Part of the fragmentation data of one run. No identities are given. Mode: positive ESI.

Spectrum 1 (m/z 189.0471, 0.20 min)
dominant, 30-100%:
137.0409, 119.0307, 101.0199
intermediate, 10-30%:
147.0249, 138.0421, 129.0135, 120.0329, 111.0157, 102.0213, 85.0236, 83.0089
minor, 0-10%:
165.0381, 143.0399, 139.0387

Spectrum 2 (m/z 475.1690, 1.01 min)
dominant, 30-100%:
287.1007
intermediate, 10-30%:
288.1036, 211.0580, 136.0614, 134.0602
minor, 0-10%:
298.0984, 270.0760, 151.0485, 123.0512

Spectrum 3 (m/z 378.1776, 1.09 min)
dominant, 30-100%:
114.0662
intermediate, 10-30%:
202.0480, 137.0596
minor, 0-10%:
203.0473, 199.0592, 198.1306, 197.1285, 159.0289, 141.0170, 130.0515, 127.0401, 121.0319, 115.0703

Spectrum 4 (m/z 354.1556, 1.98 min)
dominant, 30-100%:
151.0393
intermediate, 10-30%:
162.0560, 152.0414, 121.0641, 114.0656
minor, 0-10%:
354.1528, 227.1263, 175.0770, 170.0641, 163.0402, 144.0434, 130.0672, 120.0806, 118.0669

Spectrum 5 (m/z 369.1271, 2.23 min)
dominant, 30-100%:
177.0546, 176.0712, 145.0284, 130.0647
intermediate, 10-30%:
195.1144, 178.0611, 149.0591, 117.0334
minor, 0-10%:
241.0745, 177.1049, 149.1031, 139.1132, 135.1204, 131.0665

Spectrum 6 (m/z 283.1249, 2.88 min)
dominant, 30-100%:
130.0506, 109.0647
intermediate, 10-30%:
137.0598, 84.0452
minor, 0-10%:
223.9722, 164.0689, 154.0851, 147.0761, 129.0655, 110.0673

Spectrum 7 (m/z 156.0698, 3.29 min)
dominant, 30-100%:
122.0554, 121.0468, 115.0489, 114.0400, 102.0401
intermediate, 10-30%:
141.0688, 130.0663, 129.0615, 117.0572, 116.0560, 109.0464

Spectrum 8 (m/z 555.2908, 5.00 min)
dominant, 30-100%:
279.0929
intermediate, 10-30%:
319.2278, 280.0951, 273.2207, 259.1710
minor, 0-10%:
320.2360, 319.1900, 281.0977, 276.2038, 255.2107, 181.1619, 163.1478, 121.1020, 95.0867

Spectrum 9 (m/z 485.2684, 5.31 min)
dominant, 30-100%:
162.1130
intermediate, 10-30%:
426.2006, 141.0191
minor, 0-10%:
342.1752, 308.2254, 163.1152, 103.0397

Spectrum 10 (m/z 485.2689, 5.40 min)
dominant, 30-100%:
162.1129
intermediate, 10-30%:
426.1932, 163.1161
minor, 0-10%:
427.2000, 342.1707, 324.1624

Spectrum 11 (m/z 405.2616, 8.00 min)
dominant, 30-100%:
405.2596
intermediate, 10-30%:
403.3188

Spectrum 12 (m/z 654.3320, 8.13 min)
dominant, 30-100%:
637.3054, 582.2467, 581.2429
intermediate, 10-30%:
638.3094, 525.1805, 393.0862, 337.0246
minor, 0-10%:
639.3124, 583.2486, 526.1830, 469.1189, 394.0899, 147.1163

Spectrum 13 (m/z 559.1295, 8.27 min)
dominant, 30-100%:
559.1314
minor, 0-10%:
557.3972, 557.2772, 357.0687, 299.0605, 226.0601, 225.0598, 181.0806, 172.0402

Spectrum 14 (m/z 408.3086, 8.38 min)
dominant, 30-100%:
250.1781, 178.1195, 94.0267
intermediate, 10-30%:
406.2611, 266.1698, 251.1814, 221.1752, 206.1526, 192.1382, 164.1048, 150.0900, 136.0726, 95.0339, 81.0194

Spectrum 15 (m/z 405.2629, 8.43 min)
dominant, 30-100%:
405.2619
intermediate, 10-30%:
360.3260
minor, 0-10%:
363.2598

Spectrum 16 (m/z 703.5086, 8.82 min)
dominant, 30-100%:
184.0734, 133.0854
intermediate, 10-30%:
644.0161, 177.1133, 123.0422, 89.0607
minor, 0-10%:
703.5054, 355.0666, 339.2874, 221.1402, 185.0773, 134.0895, 124.0808, 87.0427

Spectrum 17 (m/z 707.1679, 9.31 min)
dominant, 30-100%:
707.1686
minor, 0-10%:
361.0273, 360.0301, 358.0696, 357.0690, 356.0667, 355.0692, 301.0602, 300.0595, 299.0593, 285.0080, 225.0503, 184.0724, 181.0830

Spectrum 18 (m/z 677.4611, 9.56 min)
dominant, 30-100%:
677.4600
minor, 0-10%:
675.5111, 519.3729, 511.3621, 498.3789, 497.3819, 441.2940, 367.1522, 191.0677, 181.0820, 142.0935, 141.0923, 137.0588

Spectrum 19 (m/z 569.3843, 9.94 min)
dominant, 30-100%:
569.3838
minor, 0-10%:
567.3005, 401.2000, 371.2290, 351.1781, 329.1728, 283.1227, 253.1084, 211.0951, 209.0791, 197.0804, 181.0835, 133.0873, 89.0611

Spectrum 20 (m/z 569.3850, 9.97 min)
dominant, 30-100%:
569.3847
intermediate, 10-30%:
237.1112, 209.0798, 133.0853, 123.0426
minor, 0-10%:
567.2933, 371.2280, 309.1318, 221.1096, 193.0840, 181.0813, 179.0676, 163.0728, 137.0583

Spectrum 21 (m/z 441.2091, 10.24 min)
dominant, 30-100%:
439.2389, 439.2050, 315.1863, 311.1461, 251.0897, 237.1112, 195.1004, 181.0818, 179.1067, 165.0898, 163.0734, 133.0872, 123.0432, 121.0623

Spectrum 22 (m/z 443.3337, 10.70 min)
dominant, 30-100%:
443.3331
intermediate, 10-30%:
315.1820, 123.0403, 121.0639
minor, 0-10%:
277.2143, 255.1187, 235.1336, 233.1891, 209.0705, 181.0857, 137.0596, 133.0847, 114.0668, 89.0610

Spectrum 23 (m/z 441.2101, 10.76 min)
dominant, 30-100%:
311.1497, 295.1514, 267.1206, 251.1261, 237.1110, 233.1882, 209.0800, 195.0999, 179.0653, 165.0877, 149.0947, 133.0853, 123.0420, 121.0682

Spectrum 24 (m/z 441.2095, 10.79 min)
dominant, 30-100%:
439.2250, 267.1220, 253.0999, 251.1266, 237.1109, 223.0904, 197.0755, 193.0825, 181.0842, 137.0570, 133.0842, 123.0422, 121.0648, 114.0681

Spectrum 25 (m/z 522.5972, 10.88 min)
dominant, 30-100%:
522.5981
minor, 0-10%:
519.3075, 309.1291, 237.1099, 223.0976, 195.1003, 193.0828, 179.0701, 133.0846, 123.0475

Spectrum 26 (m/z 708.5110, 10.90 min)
dominant, 30-100%:
708.5117, 664.4575, 663.4543, 608.3943, 607.3914, 552.3309, 551.3275, 495.2657
intermediate, 10-30%:
496.2705, 439.2025
minor, 0-10%:
665.4592, 609.3958, 553.3357, 440.2062

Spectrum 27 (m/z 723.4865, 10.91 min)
dominant, 30-100%:
686.4385, 685.4349, 607.3905, 551.3276, 495.2657
intermediate, 10-30%:
664.4551, 663.4543, 608.3939, 552.3314, 496.2687
minor, 0-10%:
687.4390, 609.3972, 439.2033

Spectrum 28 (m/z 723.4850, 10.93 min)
dominant, 30-100%:
686.4390, 685.4341, 607.3899, 551.3282
intermediate, 10-30%:
663.4521, 608.3936, 552.3311, 495.2646
minor, 0-10%:
687.4451, 664.4559, 496.2692, 439.2030

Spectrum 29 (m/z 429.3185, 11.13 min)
dominant, 30-100%:
429.3185
intermediate, 10-30%:
223.0930
minor, 0-10%:
427.2300, 197.0799, 123.0414, 121.0661

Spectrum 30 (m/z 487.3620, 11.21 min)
dominant, 30-100%:
487.3604
minor, 0-10%:
277.2149, 265.1064, 209.0791, 197.0794, 195.0962, 121.0632

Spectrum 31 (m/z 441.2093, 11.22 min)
dominant, 30-100%:
441.2080, 439.2282, 295.1591, 283.1136, 237.1104, 209.0794, 193.0853, 181.0908, 179.1041, 133.0877, 123.0411, 121.0623, 95.0852, 89.0609

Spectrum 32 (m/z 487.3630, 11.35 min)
dominant, 30-100%:
487.3598
intermediate, 10-30%:
209.0813
minor, 0-10%:
485.3585, 485.2685, 277.2200, 237.1106, 233.1879, 197.0795, 165.0929, 123.0411

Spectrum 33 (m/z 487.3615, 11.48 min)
dominant, 30-100%:
487.3612
minor, 0-10%:
341.1520, 195.0956, 181.0850, 165.0940, 123.0427

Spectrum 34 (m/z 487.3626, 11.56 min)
dominant, 30-100%:
487.3618
intermediate, 10-30%:
181.0826
minor, 0-10%:
485.2690, 394.4500, 223.0914, 209.0779, 197.0738, 123.0448

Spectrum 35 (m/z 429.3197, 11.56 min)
dominant, 30-100%:
429.3195
minor, 0-10%:
427.1933, 255.1229, 223.0930, 109.0667

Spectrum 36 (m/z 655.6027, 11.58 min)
dominant, 30-100%:
655.6035
minor, 0-10%:
323.1463, 309.1684, 295.1507, 251.0789, 225.0751, 223.0966, 221.0809, 181.0856, 137.0625, 133.0864, 123.0426

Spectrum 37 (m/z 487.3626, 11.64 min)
dominant, 30-100%:
487.3653
minor, 0-10%:
341.1556, 295.1586, 277.2177, 223.0939, 209.0777, 197.0799, 123.0832

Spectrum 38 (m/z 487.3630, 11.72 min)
dominant, 30-100%:
487.3639
intermediate, 10-30%:
123.0439
minor, 0-10%:
485.3421, 485.2554, 255.1211, 209.0769, 121.0660

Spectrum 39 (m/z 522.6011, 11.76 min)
dominant, 30-100%:
522.5992
minor, 0-10%:
519.3685, 298.3460, 277.1417, 209.0749, 137.0585, 133.0868, 123.0443

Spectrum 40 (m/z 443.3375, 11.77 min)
dominant, 30-100%:
443.3358
minor, 0-10%:
441.3298, 283.1141, 277.2173, 255.1221, 237.1097, 223.0938, 183.0653, 121.0646, 89.0606

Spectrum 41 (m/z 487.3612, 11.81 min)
dominant, 30-100%:
487.3618
intermediate, 10-30%:
193.0852
minor, 0-10%:
209.0799, 183.0653, 181.0868, 123.0402, 89.0596

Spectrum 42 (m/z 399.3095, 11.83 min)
dominant, 30-100%:
399.3114
intermediate, 10-30%:
209.0826
minor, 0-10%:
271.1544, 181.0861, 165.0902, 123.0391, 122.0698, 121.0641, 89.0598

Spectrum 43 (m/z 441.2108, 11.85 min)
dominant, 30-100%:
297.1039, 251.1273, 211.0950, 209.1240, 197.0826, 195.0970, 181.0826, 177.1122, 153.0461, 135.0007, 133.0851, 123.0420, 121.0643, 89.0596

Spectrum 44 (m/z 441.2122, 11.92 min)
dominant, 30-100%:
439.2359, 311.1490, 295.1520, 253.1468, 237.1123, 235.1295, 209.0756, 197.0762, 191.1054, 181.0858, 179.0662, 165.0563, 133.0867, 123.0423

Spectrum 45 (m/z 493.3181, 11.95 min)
dominant, 30-100%:
493.3165
minor, 0-10%:
491.3367, 491.2577, 237.1099, 209.0768, 197.0809, 195.0994, 193.0827, 181.0859, 179.0724, 123.0408

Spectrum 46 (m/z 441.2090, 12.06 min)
dominant, 30-100%:
251.1181, 251.0891, 237.1091, 209.0799, 181.0842, 137.0563, 123.0415, 121.0613
intermediate, 10-30%:
439.2369, 438.2361, 255.1222, 253.1043, 223.0969, 197.0786

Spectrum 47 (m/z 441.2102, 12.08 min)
dominant, 30-100%:
439.2279, 255.1191, 251.1240, 223.0926, 181.0827, 123.0416
intermediate, 10-30%:
441.2105, 309.1688, 267.1148, 261.1311, 221.0767, 211.0947, 197.0785, 165.0531

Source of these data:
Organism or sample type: Homo sapiens
Instrument: maXis
Material: urine
Treatment: storage in fridge for 24 hours
Project: Urine Storage Study 5.16.22
